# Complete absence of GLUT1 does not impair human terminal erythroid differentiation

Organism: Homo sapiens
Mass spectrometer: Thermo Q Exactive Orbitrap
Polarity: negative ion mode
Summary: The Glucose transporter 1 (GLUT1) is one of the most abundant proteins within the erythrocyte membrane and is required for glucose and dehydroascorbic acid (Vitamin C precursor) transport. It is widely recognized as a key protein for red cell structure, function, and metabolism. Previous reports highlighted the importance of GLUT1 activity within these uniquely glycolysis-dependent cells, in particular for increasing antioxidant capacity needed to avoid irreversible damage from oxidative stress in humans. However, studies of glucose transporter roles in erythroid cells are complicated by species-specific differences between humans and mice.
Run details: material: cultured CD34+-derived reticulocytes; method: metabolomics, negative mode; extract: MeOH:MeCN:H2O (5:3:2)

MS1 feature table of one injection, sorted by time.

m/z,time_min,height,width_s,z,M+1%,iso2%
246.981,4.03,5.4e4,9,-,-,-
181.008,4.03,4.5e4,9,-,-,-
188.938,4.03,3.3e4,8,-,-,-
102.955,4.03,2.9e4,14,-,-,-
100.984,4.03,2.8e4,20,-,-,-
176.983,4.03,2.8e4,14,-,-,-
244.874,4.03,1.8e4,9,-,-,-
146.965,4.03,1.5e4,18,-,-,-
328.984,4.03,1.3e4,7,-,-,-
282.958,4.03,1.1e4,8,-,-,-
304.940,4.03,1.0e4,9,-,-,-
182.988,4.03,9.9e3,12,-,-,-
196.868,4.03,9.0e3,12,-,-,-
310.878,4.03,8.8e3,8,-,-,-
164.977,4.03,8.5e3,9,-,-,-
224.933,4.03,7.3e3,9,-,-,-
108.005,4.03,7.1e3,9,-,-,-
350.870,4.03,7.0e3,6,-,-,-
354.961,4.03,5.9e3,9,-,-,-
186.938,4.03,5.6e3,9,-,-,-
392.881,4.03,5.4e3,8,-,-,-
288.887,4.03,5.4e3,8,-,-,-
178.978,4.03,4.8e3,9,-,-,-
312.893,4.03,4.6e3,8,-,-,-
420.933,4.03,4.2e3,8,-,-,-
158.943,4.03,4.1e3,10,-,-,-
224.915,4.03,4.0e3,9,-,-,-
226.931,4.03,3.9e3,10,-,-,-
549.952,4.03,3.6e3,14,-,-,-
312.862,4.03,3.5e3,9,-,-,-
386.943,4.03,2.7e3,9,-,-,-
506.832,4.03,2.6e3,6,-,-,-
392.855,4.03,2.5e3,6,-,-,-
378.865,4.03,2.3e3,5,-,-,-
228.931,4.04,6.6e4,9,-,-,-
270.942,4.04,4.2e4,7,-,-,-
164.956,4.04,2.0e4,23,-,-,-
334.896,4.04,2.0e4,8,-,-,-
256.927,4.04,1.9e4,10,-,-,-
162.967,4.04,1.8e4,36,-,-,-
204.913,4.04,1.8e4,9,-,-,-
220.944,4.04,1.7e4,10,-,-,-
352.945,4.04,1.7e4,7,-,-,-
244.905,4.04,1.6e4,9,-,-,-
294.903,4.04,1.6e4,8,-,-,-
152.977,4.04,1.1e4,12,-,-,-
296.919,4.04,1.1e4,11,-,-,-
208.920,4.04,1.0e4,9,-,-,-
400.868,4.04,9.9e3,7,-,-,-
328.901,4.04,8.4e3,7,-,-,-
182.922,4.04,8.2e3,10,-,-,-
352.863,4.04,7.3e3,7,-,-,-
302.948,4.04,6.3e3,8,-,-,-
150.961,4.04,6.3e3,8,-,-,-
362.891,4.04,5.5e3,7,-,-,-
410.987,4.04,5.1e3,7,-,-,-
236.861,4.04,4.9e3,9,-,-,-
368.919,4.04,4.9e3,9,-,-,-
258.942,4.04,4.9e3,10,-,-,-
263.012,4.04,4.6e3,4,-,-,-
396.972,4.04,4.4e3,7,-,-,-
264.926,4.04,4.1e3,7,-,-,-
408.912,4.04,4.1e3,6,-,-,-
372.927,4.04,4.0e3,6,-,-,-
278.903,4.04,3.9e3,8,-,-,-
218.895,4.04,3.8e3,8,-,-,-
345.015,4.04,3.5e3,7,-,-,-
330.943,4.04,3.3e3,5,-,-,-
240.064,4.04,3.2e3,6,-,-,-
344.958,4.04,3.0e3,9,-,-,-
474.883,4.04,2.9e3,3,-,-,-
207.944,4.04,2.7e3,8,-,-,-
368.836,4.04,2.6e3,5,-,-,-
394.896,4.04,2.6e3,4,-,-,-
240.881,4.04,2.3e3,5,-,-,-
260.880,4.04,2.3e3,6,-,-,-
190.954,4.04,5.4e4,11,-,-,-
232.965,4.04,4.8e4,11,-,-,-
286.974,4.04,3.0e4,8,-,-,-
310.935,4.04,2.9e4,7,-,-,-
272.958,4.04,2.4e4,7,-,-,-
222.936,4.04,2.4e4,10,-,-,-
206.897,4.04,2.3e4,13,-,-,-
268.924,4.04,2.2e4,8,-,-,-
244.963,4.04,1.9e4,7,-,-,-
106.040,4.04,1.7e4,12,-,-,-
262.929,4.04,1.6e4,9,-,-,-
122.966,4.04,1.5e4,9,-,-,-
178.933,4.04,1.3e4,11,-,-,-
314.969,4.04,1.2e4,9,-,-,-
268.942,4.04,1.1e4,8,-,-,-
286.890,4.04,1.1e4,8,-,-,-
392.938,4.04,1.1e4,7,-,-,-
260.905,4.04,1.0e4,10,-,-,-
246.898,4.04,1.0e4,8,-,-,-
326.909,4.04,1.0e4,8,-,-,-
240.946,4.04,1.0e4,14,-,-,-
220.918,4.04,9.6e3,7,-,-,-
206.928,4.04,9.4e3,9,-,-,-
262.955,4.04,9.1e3,9,-,-,-
230.947,4.04,7.6e3,12,-,-,-
129.974,4.04,7.3e3,13,-,-,-
368.977,4.04,7.3e3,7,-,-,-
368.893,4.04,6.7e3,6,-,-,-
132.922,4.04,6.5e3,2,-,-,-
458.910,4.04,6.5e3,5,-,-,-
302.916,4.04,6.4e3,7,-,-,-
344.932,4.04,6.4e3,7,-,-,-
142.995,4.04,5.7e3,6,-,-,-
300.953,4.04,5.7e3,11,-,-,-
434.949,4.04,5.6e3,6,-,-,-
194.988,4.04,5.1e3,13,-,-,-
326.878,4.04,4.9e3,11,-,-,-
302.864,4.04,4.7e3,9,-,-,-
262.872,4.04,4.5e3,9,-,-,-
248.997,4.04,4.5e3,9,-,-,-
288.932,4.04,4.4e3,7,-,-,-
238.884,4.04,4.4e3,8,-,-,-
416.842,4.04,4.3e3,6,-,-,-
202.952,4.04,4.3e3,8,-,-,-
444.894,4.04,4.3e3,6,-,-,-
210.917,4.04,4.0e3,9,-,-,-
440.860,4.04,3.9e3,7,-,-,-
221.913,4.04,3.8e3,11,-,-,-
164.963,4.04,3.5e3,11,-,-,-
264.908,4.04,3.5e3,5,-,-,-
198.936,4.04,3.4e3,8,-,-,-
474.941,4.04,3.4e3,5,-,-,-
144.974,4.04,3.3e3,5,-,-,-
344.875,4.04,3.2e3,5,-,-,-
291.007,4.04,3.2e3,8,-,-,-
200.888,4.04,2.9e3,13,-,-,-
342.909,4.04,2.8e3,6,-,-,-
118.040,4.04,2.8e3,10,-,-,-
396.888,4.04,2.5e3,14,-,-,-
125.034,4.04,2.5e3,5,-,-,-
284.898,4.04,2.3e3,9,-,-,-
456.834,4.04,2.2e3,4,-,-,-
338.930,4.05,1.1e4,11,-,-,-
104.952,4.05,9.8e3,13,-,-,-
209.004,4.05,6.6e3,10,-,-,-
284.867,4.05,6.2e3,8,-,-,-
206.949,4.05,5.6e3,5,-,-,-
482.871,4.05,4.1e3,6,-,-,-
305.023,4.05,3.7e3,7,-,-,-
354.904,4.05,3.6e3,10,-,-,-
247.984,4.05,3.5e3,7,-,-,-
157.011,4.05,3.1e3,22,-,-,-
426.935,4.05,2.8e3,5,-,-,-
366.871,4.05,2.8e3,5,-,-,-
498.902,4.05,2.7e3,6,-,-,-
168.972,4.05,2.2e3,11,-,-,-
416.899,4.06,9.3e3,6,-,-,-
248.895,4.06,4.0e3,11,-,-,-
410.904,4.06,3.8e3,9,-,-,-
96.008,4.06,2.6e3,4,-,-,-
342.853,4.06,2.2e3,6,-,-,-
376.907,4.07,1.7e4,8,-,-,-
218.949,4.07,1.5e4,13,-,-,-
378.922,4.07,5.3e3,11,-,-,-
254.926,4.07,3.2e3,17,-,-,-
730.180,4.09,2.1e3,5,-,-,-
262.853,4.09,2.1e3,4,-,-,-
264.856,4.09,1.8e3,7,-,-,-
288.901,4.09,4.5e3,8,-,-,-
220.936,4.09,2.0e3,12,-,-,-
597.099,4.09,1.8e3,11,-,-,-
280.957,4.10,2.8e3,18,-,-,-
234.923,4.10,2.7e3,7,-,-,-
264.916,4.10,2.6e3,6,-,-,-
181.946,4.10,2.1e3,11,-,-,-
233.969,4.10,2.1e3,6,-,-,-
171.026,4.10,2.0e3,7,-,-,-
132.055,4.10,1.9e3,6,-,-,-
640.128,4.10,1.9e3,5,-,-,-
191.107,4.10,1.9e3,10,-,-,-
320.861,4.10,1.9e3,10,-,-,-
298.931,4.10,1.6e3,5,-,-,-
130.050,4.11,2.5e3,19,-,-,-
163.022,4.11,2.0e3,3,-,-,-
113.034,4.12,2.0e3,5,-,-,-
144.922,4.13,2.3e3,5,-,-,-
134.023,4.13,1.9e3,3,-,-,-
803.106,4.13,1.8e3,8,-,-,-
340.945,4.14,2.0e3,5,-,-,-
184.048,4.14,1.8e3,4,-,-,-
118.925,4.15,1.5e4,11,-,-,-
156.954,4.15,4.3e3,15,-,-,-
113.988,4.15,4.0e3,14,-,-,-
184.985,4.15,2.4e3,13,-,-,-
78.957,4.15,2.6e4,9,-,-,-
198.965,4.15,6.6e3,17,-,-,-
91.028,4.15,3.1e3,5,-,-,-
402.883,4.15,2.1e3,5,-,-,-
228.030,4.15,1.9e3,13,-,-,-
200.949,4.15,1.7e3,36,-,-,-
99.044,4.15,1.6e3,3,-,-,-
198.865,4.16,2.6e3,6,-,-,-
177.888,4.16,2.1e3,14,-,-,-
108.044,4.16,2.0e3,12,-,-,-
240.881,4.17,1.4e3,4,-,-,-
158.938,4.18,2.2e3,14,-,-,-
747.136,4.20,2.1e3,15,-,-,-
315.894,4.20,1.4e3,3,-,-,-
202.987,4.21,1.8e3,4,-,-,-
238.835,4.21,1.5e3,6,-,-,-
91.020,4.21,1.3e4,24,-,-,-
163.039,4.21,1.8e3,6,-,-,-
318.847,4.21,1.4e3,4,-,-,-
250.867,4.21,1.4e3,5,-,-,-
158.889,4.21,1.3e3,3,-,-,-
156.894,4.22,2.1e4,34,-,-,-
144.998,4.22,1.9e3,4,-,-,-
206.850,4.22,1.7e3,4,-,-,-
228.205,4.22,1.5e3,4,-,-,-
96.921,4.22,1.4e3,6,-,-,-
208.934,4.22,1.2e3,6,-,-,-
114.055,4.23,1.9e3,5,-,-,-
158.943,4.23,1.6e3,4,-,-,-
350.860,4.23,1.4e3,5,-,-,-
156.954,4.24,3.7e3,11,-,-,-
103.002,4.24,2.1e3,6,-,-,-
201.112,4.24,1.6e3,3,-,-,-
336.899,4.24,1.5e3,11,-,-,-
238.900,4.24,1.5e3,3,-,-,-
83.049,4.24,1.4e3,13,-,-,-
68.013,4.25,6.7e3,50,-,-,-
123.055,4.25,2.3e3,12,-,-,-
91.029,4.25,1.9e3,7,-,-,-
731.176,4.25,1.8e3,6,-,-,-
449.043,4.25,1.4e3,5,-,-,-
671.099,4.27,1.4e3,3,-,-,-
221.121,4.27,1.6e3,7,-,-,-
241.181,4.27,1.4e3,7,-,-,-
164.034,4.28,1.4e3,5,-,-,-
272.861,4.29,8.3e3,43,-,-,-
254.865,4.29,1.7e3,20,-,-,-
142.978,4.29,1.6e3,5,-,-,-
114.979,4.29,1.6e3,17,-,-,-
144.974,4.29,1.5e3,5,-,-,-
142.995,4.29,1.5e3,7,-,-,-
110.034,4.29,1.3e3,4,-,-,-
156.924,4.30,1.8e3,8,-,-,-
99.018,4.31,2.4e3,17,-,-,-
237.091,4.31,2.3e3,12,-,-,-
667.141,4.31,2.3e3,31,-,-,-
241.870,4.31,2.1e3,25,-,-,-
803.106,4.31,1.8e3,6,-,-,-
304.964,4.31,1.6e3,8,-,-,-
160.975,4.31,1.4e3,4,-,-,-
134.023,4.32,1.6e3,30,-,-,-
218.963,4.32,1.5e3,8,-,-,-
221.913,4.32,1.4e3,4,-,-,-
202.945,4.33,1.6e3,6,-,-,-
342.855,4.33,1.3e3,4,-,-,-
247.937,4.33,1.3e3,5,-,-,-
114.055,4.34,1.9e3,5,-,-,-
97.028,4.34,1.5e3,5,-,-,-
118.925,4.35,9.3e3,4,-,-,-
270.860,4.35,5.5e3,35,-,-,-
269.861,4.35,4.8e3,25,-,-,-
209.849,4.35,2.0e3,7,-,-,-
220.936,4.35,2.0e3,8,-,-,-
463.113,4.35,1.7e3,4,-,-,-
181.946,4.35,1.3e3,8,-,-,-
115.002,4.35,1.3e3,5,-,-,-
214.851,4.36,1.8e3,6,-,-,-
189.030,4.36,1.5e3,5,-,-,-
78.958,4.37,1.2e4,3,-,-,-
125.023,4.37,2.1e3,25,-,-,-
177.888,4.37,1.9e3,6,-,-,-
85.003,4.37,1.6e3,3,-,-,-
100.924,4.37,1.2e3,9,-,-,-
144.065,4.38,1.9e3,13,-,-,-
231.175,4.38,1.7e3,10,-,-,-
256.913,4.38,1.6e3,5,-,-,-
190.887,4.38,1.6e3,9,-,-,-
142.948,4.38,1.6e3,6,-,-,-
199.097,4.38,1.4e3,9,-,-,-
132.922,4.38,4.4e3,19,-,-,-
118.040,4.38,2.2e3,6,-,-,-
228.030,4.38,1.6e3,11,-,-,-
99.044,4.38,1.6e3,13,-,-,-
302.948,4.38,1.4e3,4,-,-,-
228.205,4.38,1.3e3,6,-,-,-
115.075,4.39,1.7e4,29,-,-,-
158.892,4.39,1.3e4,18,-,-,-
122.023,4.39,6.7e3,11,-,-,-
206.850,4.39,1.9e3,19,-,-,-
80.010,4.39,1.8e3,4,-,-,-
237.916,4.39,1.3e3,7,-,-,-
271.861,4.40,3.7e3,11,-,-,-
152.885,4.40,3.2e3,8,-,-,-
163.039,4.40,2.1e3,19,-,-,-
155.946,4.40,2.0e3,33,-,-,-
893.155,4.40,1.9e3,4,-,-,-
449.043,4.40,1.8e3,11,-,-,-
522.083,4.40,1.8e3,4,-,-,-
103.002,4.40,1.6e3,15,-,-,-
141.054,4.40,1.6e3,8,-,-,-
176.858,4.40,1.5e3,6,-,-,-
148.050,4.40,1.5e3,7,-,-,-
117.003,4.40,1.4e3,5,-,-,-
182.856,4.40,1.3e3,4,-,-,-
731.176,4.41,2.3e3,6,-,-,-
150.008,4.41,1.3e3,7,-,-,-
317.890,4.41,1.2e3,3,-,-,-
250.145,4.42,1.9e3,5,-,-,-
330.916,4.42,1.6e3,2,-,-,-
350.870,4.43,1.5e3,8,-,-,-
151.005,4.44,1.6e3,5,-,-,-
140.977,4.44,1.4e3,4,-,-,-
222.915,4.44,1.3e3,8,-,-,-
140.985,4.44,2.7e3,8,-,-,-
91.028,4.44,2.3e3,7,-,-,-
224.032,4.44,1.9e3,32,-,-,-
157.920,4.44,1.8e3,25,-,-,-
354.961,4.44,1.8e3,13,-,-,-
176.883,4.44,1.7e3,13,-,-,-
376.226,4.44,1.7e3,6,-,-,-
299.044,4.44,1.5e3,3,-,-,-
153.091,4.45,2.2e3,4,-,-,-
125.096,4.45,1.7e3,15,-,-,-
298.047,4.46,1.7e3,4,-,-,-
241.180,4.47,1.7e3,5,-,-,-
351.203,4.47,1.5e3,9,-,-,-
156.924,4.47,1.4e3,8,-,-,-
176.858,4.48,1.9e3,17,-,-,-
151.889,4.48,1.4e3,3,-,-,-
236.992,4.48,1.3e3,3,-,-,-
174.991,4.48,1.2e3,3,-,-,-
212.849,4.49,2.9e3,25,-,-,-
297.243,4.49,1.4e3,4,-,-,-
156.924,4.49,1.4e3,6,-,-,-
264.926,4.49,1.4e3,9,-,-,-
522.083,4.49,1.4e3,3,-,-,-
121.043,4.49,1.2e3,4,-,-,-
134.972,4.50,1.2e4,12,-,-,-
96.008,4.50,2.9e3,13,-,-,-
190.887,4.50,1.5e3,13,-,-,-
378.922,4.50,1.9e3,11,-,-,-
527.970,4.50,1.8e3,6,-,-,-
264.855,4.50,1.4e3,3,-,-,-
158.949,4.50,1.3e3,3,-,-,-
200.889,4.51,1.8e3,5,-,-,-
111.044,4.51,1.6e3,8,-,-,-
210.848,4.52,1.9e3,17,-,-,-
320.861,4.52,1.8e3,10,-,-,-
164.888,4.53,1.7e3,7,-,-,-
377.004,4.53,1.7e3,9,-,-,-
182.861,4.54,2.1e3,26,-,-,-
288.901,4.54,2.1e3,7,-,-,-
210.918,4.54,1.8e3,7,-,-,-
164.034,4.54,1.7e3,6,-,-,-
221.121,4.54,1.7e3,10,-,-,-
141.070,4.54,1.6e3,4,-,-,-
368.893,4.54,1.5e3,16,-,-,-
112.003,4.54,1.5e3,7,-,-,-
416.899,4.54,1.4e3,3,-,-,-
163.022,4.54,1.4e3,6,-,-,-
97.039,4.54,1.4e3,5,-,-,-
240.064,4.55,2.4e3,5,-,-,-
209.849,4.55,2.0e3,15,-,-,-
131.016,4.55,1.5e3,3,-,-,-
230.046,4.55,1.4e3,3,-,-,-
136.961,4.55,1.3e3,3,-,-,-
113.925,4.55,1.3e3,5,-,-,-
127.050,4.55,1.3e3,7,-,-,-
115.050,4.56,1.9e3,10,-,-,-
91.028,4.56,1.5e3,6,-,-,-
202.952,4.56,1.5e3,7,-,-,-
262.872,4.56,1.4e3,13,-,-,-
200.173,4.56,1.3e3,6,-,-,-
392.938,4.56,1.8e3,12,-,-,-
747.137,4.56,1.7e3,4,-,-,-
126.055,4.56,1.4e3,9,-,-,-
192.926,4.56,1.4e3,10,-,-,-
151.050,4.56,1.3e3,2,-,-,-
239.077,4.57,1.4e3,5,-,-,-
224.915,4.57,1.4e3,4,-,-,-
179.055,4.57,1.4e3,4,-,-,-
170.045,4.57,1.3e3,8,-,-,-
222.915,4.58,1.3e3,5,-,-,-
158.892,4.59,1.2e4,7,-,-,-
198.931,4.59,2.2e3,18,-,-,-
83.049,4.59,1.6e3,11,-,-,-
241.870,4.59,1.6e3,4,-,-,-
200.944,4.59,1.6e3,5,-,-,-
110.034,4.59,1.5e3,6,-,-,-
189.030,4.59,1.5e3,10,-,-,-
231.175,4.59,1.4e3,19,-,-,-
817.158,4.59,1.4e3,3,-,-,-
179.859,4.60,1.6e3,15,-,-,-
237.091,4.60,1.5e3,6,-,-,-
144.922,4.61,1.9e3,15,-,-,-
330.917,4.61,1.6e3,4,-,-,-
240.865,4.61,1.4e3,6,-,-,-
241.062,4.61,1.4e3,24,-,-,-
218.963,4.61,1.3e3,5,-,-,-
262.955,4.61,1.3e3,4,-,-,-
